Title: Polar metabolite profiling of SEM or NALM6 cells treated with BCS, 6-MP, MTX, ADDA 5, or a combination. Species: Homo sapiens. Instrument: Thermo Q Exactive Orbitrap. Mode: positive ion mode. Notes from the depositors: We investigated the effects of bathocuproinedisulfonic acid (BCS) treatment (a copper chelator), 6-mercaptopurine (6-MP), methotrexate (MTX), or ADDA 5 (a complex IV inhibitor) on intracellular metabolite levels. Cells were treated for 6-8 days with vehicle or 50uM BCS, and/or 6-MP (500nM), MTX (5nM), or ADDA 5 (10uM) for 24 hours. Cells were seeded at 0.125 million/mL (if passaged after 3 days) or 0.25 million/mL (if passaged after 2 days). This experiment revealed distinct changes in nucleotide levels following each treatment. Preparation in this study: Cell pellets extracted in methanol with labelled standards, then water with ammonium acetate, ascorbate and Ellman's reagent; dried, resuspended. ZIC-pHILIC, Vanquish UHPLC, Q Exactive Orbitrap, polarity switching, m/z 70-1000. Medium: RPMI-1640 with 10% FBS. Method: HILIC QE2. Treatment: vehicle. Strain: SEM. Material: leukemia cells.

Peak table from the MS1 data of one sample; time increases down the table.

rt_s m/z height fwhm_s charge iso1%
450 142.096 7.2e5 13 - -
450 113.023 5.3e5 23 - -
450 129.064 4.3e5 15 - -
450 173.081 4.3e5 16 - -
450 321.128 3.9e5 23 - -
450 143.034 3.4e5 25 - -
450 185.044 3.2e5 26 - -
450 279.071 2.9e5 22 - -
450 183.040 2.1e5 22 - -
450 421.037 2.0e5 12 - -
450 260.087 2.0e5 10 - -
450 453.173 1.7e5 10 - -
450 148.087 1.4e5 7 - -
451 188.101 1.7e6 15 - -
451 119.049 9.3e5 13 - -
451 147.044 7.1e5 13 - -
451 173.045 4.4e5 21 - -
451 333.129 4.2e5 32 - -
451 409.117 4.0e5 22 - -
451 135.080 2.5e5 44 - -
451 346.087 1.3e5 7 - -
451 203.055 1.3e5 15 - -
451 129.102 1.2e5 12 - -
453 156.074 1.7e6 15 - -
453 420.331 4.8e5 126 - -
453 390.119 4.0e5 29 - -
453 118.065 3.9e5 16 - -
453 263.061 3.7e5 19 - -
453 428.093 3.4e5 21 - -
453 308.133 3.3e5 21 - -
453 450.170 2.6e5 12 - -
453 555.111 2.4e5 18 - -
453 245.052 2.3e5 19 - -
453 301.032 2.2e5 19 - -
453 460.203 1.9e5 49 - -
453 547.127 1.7e5 13 - -
453 257.089 1.5e5 18 - -
454 184.060 1.4e6 38 1 9
454 209.044 7.7e5 22 - -
454 228.196 7.0e5 114 - -
454 144.096 5.1e5 15 - -
454 318.118 3.0e5 19 - -
454 129.092 2.4e5 15 - -
454 389.118 2.4e5 91 - -
454 232.129 2.3e5 22 - -
454 301.053 2.1e5 26 - -
454 399.070 2.0e5 10 - -
454 377.088 1.9e5 12 - -
454 399.146 1.8e5 10 - -
454 352.320 1.5e5 21 - -
456 390.102 3.2e5 51 - -
456 123.079 1.8e5 12 - -
456 399.250 1.8e5 46 - -
457 277.199 2.1e5 119 - -
457 366.139 1.9e5 18 - -
457 178.159 1.9e5 59 - -
457 97.028 1.7e5 18 - -
457 123.100 1.7e5 60 - -
457 553.124 1.6e5 29 - -
457 131.082 1.4e5 31 - -
457 161.096 1.3e5 9 - -
457 197.092 1.2e5 15 - -
459 156.065 4.4e5 35 - -
459 580.068 3.0e5 24 - -
460 367.049 1.5e5 19 - -
462 225.072 7.0e5 16 - -
462 150.076 6.4e5 21 - -
462 302.086 5.1e5 19 - -
462 261.060 4.8e5 40 - -
462 286.054 4.6e5 19 - -
462 240.050 3.6e5 19 - -
462 244.190 3.2e5 147 - -
462 760.582 3.2e5 29 - -
462 234.077 3.0e5 21 - -
462 218.085 2.9e5 16 - -
462 304.102 2.6e5 32 - -
462 308.087 1.9e5 10 - -
462 223.032 1.6e5 9 - -
462 191.164 1.4e5 48 - -
462 160.133 1.3e5 15 - -
462 89.060 1.3e5 13 - -
462 254.066 1.2e5 15 - -
463 258.060 9.3e5 48 - -
463 251.095 7.2e5 79 - -
463 126.055 5.1e5 47 - -
463 171.040 5.1e5 66 - -
463 426.124 2.8e5 24 - -
463 148.097 2.7e5 15 - -
463 209.049 2.3e5 40 - -
463 365.091 2.0e5 43 - -
463 273.108 1.9e5 51 - -
463 551.108 1.8e5 19 - -
463 198.076 1.8e5 41 - -
463 208.103 1.7e5 13 - -
463 198.185 1.7e5 34 - -
463 444.379 1.4e5 22 - -
463 118.050 1.3e5 29 - -
463 130.086 1.3e5 12 - -
465 786.598 1.6e5 35 - -
467 367.134 1.3e5 26 - -
469 260.076 1.4e6 26 1 12
469 146.118 1.4e6 15 - -
469 289.055 1.1e6 22 1 13
469 144.066 1.1e6 26 - -
469 122.081 9.0e5 15 - -
469 290.086 7.1e5 21 - -
469 242.066 7.1e5 22 - -
469 329.047 3.5e5 21 - -
469 415.155 3.5e5 12 - -
469 334.053 2.2e5 12 - -
469 135.076 1.7e5 15 - -
469 270.102 1.6e5 50 - -
469 138.076 1.4e5 24 - -
469 172.141 1.3e5 18 - -
470 327.103 8.4e5 21 - -
470 89.035 7.1e5 15 - -
470 252.107 6.5e5 67 - -
470 400.097 4.1e5 12 - -
470 231.061 2.3e5 22 - -
470 257.026 1.9e5 13 - -
470 311.108 1.9e5 18 - -
470 349.086 1.7e5 15 - -
470 172.024 1.5e5 16 - -
470 379.134 1.4e5 15 - -
472 319.113 5.3e5 19 - -
472 360.112 1.9e5 21 - -
472 255.097 1.7e5 56 - -
472 234.061 1.4e5 19 - -
473 212.055 4.0e5 88 - -
473 277.089 2.9e5 15 - -
473 379.087 2.8e5 19 - -
473 296.072 1.7e5 28 - -
473 401.068 1.6e5 13 - -
473 327.081 1.3e5 28 - -
475 269.099 9.2e5 78 - -
475 246.001 3.2e5 21 - -
475 236.014 3.1e5 22 - -
475 413.064 2.0e5 28 - -
475 318.129 1.8e5 16 - -
475 381.091 1.6e5 22 - -
475 285.107 1.5e5 18 - -
475 374.069 1.4e5 15 - -
475 406.097 1.4e5 32 - -
476 359.108 1.2e6 19 - -
476 236.076 1.2e6 19 1 12
476 415.080 7.5e5 32 - -
476 433.091 5.5e5 60 1 26
476 188.055 4.6e5 22 - -
476 788.614 3.1e5 67 1 53
476 663.069 2.8e5 13 - -
476 393.113 2.2e5 24 - -
476 339.081 2.2e5 25 - -
476 147.092 1.9e5 42 - -
476 384.103 1.6e5 35 - -
476 306.100 1.5e5 18 - -
476 189.051 1.4e5 21 - -
476 568.086 1.3e5 28 - -
476 143.056 1.2e5 13 - -
478 173.092 7.3e5 25 - -
478 243.097 5.6e5 37 - -
478 385.128 4.8e5 13 - -
478 353.043 2.1e5 12 - -
478 371.107 1.8e5 44 - -
478 195.038 1.4e5 12 - -
478 365.118 1.4e5 18 - -
479 198.089 3.3e5 13 - -
479 146.081 2.4e5 21 - -
479 204.050 1.6e5 22 - -
479 680.477 1.5e5 19 - -
479 468.070 1.4e5 9 - -
479 159.051 1.4e5 13 - -
481 168.077 1.4e6 16 1 9
481 525.146 1.1e6 12 1 22
481 347.108 5.7e5 31 - -
481 220.101 2.7e5 15 - -
481 444.124 2.3e5 31 - -
481 330.081 2.3e5 54 - -
481 207.061 1.3e5 21 - -
482 348.092 8.9e5 18 1 12
482 403.097 6.6e5 32 1 23
482 370.074 3.4e5 18 - -
482 367.017 2.9e5 10 - -
482 448.119 2.2e5 7 - -
482 223.071 2.1e5 18 - -
482 252.097 1.3e5 50 - -
482 439.044 1.3e5 9 - -
484 346.087 4.2e5 18 - -
484 322.113 2.3e5 56 - -
484 123.040 2.2e5 56 - -
484 244.129 2.2e5 18 - -
484 279.058 1.6e5 13 - -
484 175.108 1.3e5 10 - -
484 355.113 1.2e5 29 - -
485 245.076 1.7e6 25 1 9
485 172.060 1.5e6 26 - -
485 234.097 1.4e6 38 - -
485 286.103 8.3e5 41 - -
485 304.113 8.2e5 45 - -
485 417.113 7.0e5 25 - -
485 247.129 4.7e5 10 - -
485 278.026 2.2e5 19 - -
485 224.076 1.5e5 6 - -
487 149.027 1.6e6 13 - -
487 810.132 3.9e5 15 - -
487 203.055 3.5e5 15 - -
487 242.113 3.1e5 15 - -
487 154.044 2.8e5 15 - -
487 422.031 2.4e5 10 - -
487 74.024 2.0e5 16 - -
487 130.159 1.5e5 54 - -
488 292.113 1.6e6 6 - -
488 262.092 1.5e6 56 - -
488 172.067 1.4e6 15 - -
488 161.092 5.4e5 12 - -
488 248.095 4.3e5 15 - -
488 215.103 3.7e5 10 - -
488 376.134 3.3e5 48 - -
488 291.118 3.2e5 78 - -
488 313.066 2.6e5 10 - -
488 101.071 2.0e5 21 - -
488 167.052 2.0e5 10 - -
488 442.108 1.9e5 18 - -
488 305.134 1.9e5 15 - -
488 239.149 1.8e5 57 - -
488 357.092 1.5e5 19 - -
488 352.320 1.4e5 22 - -
488 119.081 1.3e5 12 - -
490 295.113 6.4e5 25 - -
490 384.092 4.1e5 19 - -
490 306.129 3.1e5 18 - -
490 426.987 1.9e5 13 - -
490 395.101 1.8e5 7 - -
490 164.067 1.5e5 28 - -
491 230.066 1.1e6 31 - -
491 204.086 1.1e6 51 - -
491 415.097 4.5e5 18 - -
491 181.058 3.1e5 6 - -
491 215.055 3.1e5 29 - -
491 572.117 2.7e5 37 - -
491 375.082 2.4e5 7 - -
491 221.065 1.7e5 10 - -
491 163.071 1.7e5 20 - -
492 271.092 1.1e6 20 1 11
492 149.035 1.1e6 13 - -
492 216.050 7.4e5 13 - -
492 204.063 6.1e5 13 - -
492 186.053 4.3e5 13 - -
492 237.108 3.9e5 19 - -
492 168.042 2.5e5 10 - -
492 753.098 1.8e5 18 - -
492 426.096 1.6e5 25 - -
494 123.055 1.7e6 15 - -
494 109.040 8.8e5 13 - -
494 279.118 4.0e5 25 - -
494 253.104 2.7e5 108 - -
494 347.088 1.9e5 6 - -
494 133.079 1.6e5 18 - -
494 95.060 1.4e5 15 - -
494 421.335 1.3e5 19 - -
495 269.039 1.6e6 12 - -
495 169.061 7.8e5 16 - -
495 151.050 5.5e5 12 - -
495 243.047 4.3e5 16 - -
495 344.090 2.1e5 7 - -
495 246.097 1.9e5 42 - -
495 167.038 1.7e5 13 - -
497 438.100 8.8e5 10 - -
497 127.050 6.2e5 26 - -
497 173.021 5.6e5 10 - -
497 269.076 5.6e5 25 - -
497 262.103 4.4e5 20 - -
497 227.102 4.2e5 34 - -
497 180.087 4.2e5 28 - -
497 98.984 3.8e5 10 - -
497 272.087 3.8e5 41 - -
497 88.039 3.0e5 10 - -
497 264.107 3.0e5 41 - -
497 334.113 2.8e5 47 - -
497 318.092 2.7e5 12 - -
497 366.115 2.2e5 7 - -
497 306.014 2.0e5 12 - -
497 301.066 1.8e5 22 - -
497 236.150 1.7e5 13 - -
497 442.091 1.6e5 9 - -
497 242.077 1.6e5 6 - -
497 163.133 1.5e5 57 - -
497 88.021 1.5e5 12 - -
497 174.059 1.4e5 9 - -
497 207.061 1.4e5 12 - -
497 165.051 1.4e5 12 - -
497 136.039 1.3e5 9 - -
498 160.060 1.1e6 15 - -
498 305.097 9.7e5 75 - -
498 305.001 9.4e5 12 - -
498 300.994 4.9e5 12 - -
498 192.040 4.7e5 10 - -
498 244.081 3.8e5 35 - -
498 136.112 3.5e5 62 - -
498 332.108 3.1e5 18 - -
498 361.087 2.5e5 23 - -
498 150.066 2.2e5 9 - -
498 194.117 2.0e5 47 - -
498 360.111 1.8e5 13 - -
498 192.121 1.3e5 16 - -
500 236.076 1.7e6 28 - -
500 199.071 9.2e5 13 - -
500 143.045 8.8e5 12 - -
500 181.061 5.5e5 12 - -
500 112.039 4.7e5 12 - -
500 285.071 4.6e5 26 - -
500 373.123 4.5e5 20 - -
500 241.082 4.3e5 34 - -
500 177.088 3.2e5 16 - -
500 472.109 2.9e5 9 - -
500 125.035 2.3e5 10 - -
500 344.994 1.7e5 9 - -
500 325.030 1.6e5 7 - -
501 84.044 1.3e6 38 - -
501 190.071 1.0e6 28 - -
501 666.131 5.1e5 13 - -
501 301.102 5.0e5 32 - -
501 303.049 4.3e5 10 - -
501 223.092 4.1e5 29 - -
501 298.093 2.7e5 9 - -
501 362.108 2.6e5 84 - -
501 399.087 2.2e5 18 - -
501 163.050 1.9e5 10 - -
501 374.118 1.8e5 53 - -
501 352.123 1.6e5 13 - -
501 332.075 1.2e5 6 - -
503 315.080 7.6e5 28 - -
503 177.050 3.5e5 12 - -
503 350.108 2.1e5 67 - -
503 331.044 2.0e5 10 - -
503 383.092 2.0e5 10 - -
503 282.118 1.8e5 16 - -
503 178.123 1.8e5 29 - -
503 312.082 1.7e5 9 - -
504 319.124 8.7e5 15 - -
504 463.118 5.3e5 16 - -
504 408.133 3.4e5 16 - -
504 320.097 3.0e5 45 - -
504 285.094 2.4e5 66 - -
504 381.038 2.1e5 12 - -
504 161.096 1.5e5 41 - -
504 271.042 1.5e5 7 - -
506 381.053 6.4e5 13 - -
506 357.081 3.8e5 13 - -
506 275.134 3.5e5 15 - -
506 513.146 2.0e5 18 - -
507 261.071 8.2e5 26 - -
507 140.034 7.9e5 22 - -
507 410.082 6.4e5 15 - -
507 332.060 5.1e5 22 - -
507 380.118 3.7e5 29 - -
507 349.076 3.6e5 13 - -
507 195.061 2.1e5 57 - -
507 338.108 2.1e5 12 - -
507 513.119 1.9e5 10 - -
507 337.076 1.8e5 16 - -
507 452.103 1.5e5 12 - -
507 550.116 1.4e5 10 - -
508 277.102 1.4e6 31 1 13
508 191.103 1.1e6 6 - -
508 226.180 9.5e5 113 - -
508 216.087 8.1e5 42 - -
508 291.082 4.3e5 25 - -
508 335.108 3.9e5 37 - -
508 243.061 3.6e5 21 - -
508 349.087 3.0e5 26 - -
508 232.093 2.9e5 34 - -
508 291.051 2.6e5 12 - -
508 314.097 2.4e5 10 - -
508 290.098 2.4e5 25 - -
508 445.108 2.4e5 16 - -
508 178.035 2.1e5 19 - -
508 231.061 2.0e5 15 - -
508 236.014 2.0e5 16 - -
508 172.024 1.9e5 13 - -
508 245.113 1.9e5 37 - -
508 242.113 1.9e5 13 - -
508 416.129 1.6e5 47 - -
508 304.102 1.5e5 12 - -
508 160.024 1.4e5 54 - -
510 130.050 1.4e6 31 - -
510 171.113 1.3e6 57 - -
510 142.050 1.0e6 21 - -
510 288.070 7.5e5 21 - -
510 333.092 6.5e5 34 - -
510 397.073 5.1e5 15 - -
510 280.102 4.3e5 57 - -
510 270.060 3.2e5 21 - -
510 106.086 3.1e5 31 - -
510 147.040 2.8e5 12 - -
510 356.108 2.7e5 39 - -
510 138.019 2.6e5 19 - -
510 181.097 1.3e5 12 - -
511 214.032 1.6e6 23 - -
511 246.061 9.0e5 15 - -
511 318.081 8.2e5 19 - -
